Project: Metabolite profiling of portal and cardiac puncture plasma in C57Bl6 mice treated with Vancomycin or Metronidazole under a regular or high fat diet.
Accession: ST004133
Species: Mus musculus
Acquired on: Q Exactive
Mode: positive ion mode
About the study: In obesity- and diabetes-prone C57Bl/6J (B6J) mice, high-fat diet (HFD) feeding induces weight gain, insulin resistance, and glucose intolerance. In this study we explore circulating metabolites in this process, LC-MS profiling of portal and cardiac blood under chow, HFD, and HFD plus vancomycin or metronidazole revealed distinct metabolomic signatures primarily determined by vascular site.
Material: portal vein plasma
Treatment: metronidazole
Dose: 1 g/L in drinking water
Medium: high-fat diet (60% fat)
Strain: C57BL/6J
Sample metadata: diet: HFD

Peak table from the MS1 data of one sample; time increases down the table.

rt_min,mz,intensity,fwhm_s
6.65,794.560,2.0e5,6
6.66,87.061,2.9e6,2
6.66,87.060,2.1e6,2
6.66,428.371,1.1e6,3
6.66,195.638,4.0e5,3
6.67,234.068,2.7e5,2
6.67,798.588,4.1e5,5
6.67,778.530,2.3e5,3
6.68,426.355,2.4e6,3
6.68,74.096,2.0e6,8
6.68,87.508,1.6e6,1
6.68,87.172,5.7e5,1
6.69,87.174,1.5e6,3
6.69,742.569,7.1e5,3
6.69,87.172,9.1e5,2
6.69,196.646,6.0e5,3
6.69,87.620,5.6e5,3
6.69,301.119,3.2e5,3
6.69,196.897,2.3e5,3
6.70,87.508,3.0e6,3
6.70,84.282,9.2e5,1
6.70,209.091,4.5e5,3
6.70,787.498,2.3e5,1
6.70,117.065,3.3e5,3
6.70,87.733,2.0e5,2
6.70,399.355,1.7e5,2
6.71,84.393,8.8e5,1
6.71,771.599,2.0e5,6
6.71,84.506,7.6e5,3
6.72,770.561,5.6e5,5
6.72,775.595,3.6e5,5
6.72,759.623,6.0e5,5
6.72,424.339,4.9e5,4
6.73,784.069,1.8e5,3
6.74,184.072,1.5e6,12
6.74,774.590,9.3e5,5
6.74,270.216,2.2e5,2
6.74,84.059,1.8e5,5
6.75,84.507,2.1e6,3
6.75,759.677,2.1e5,4
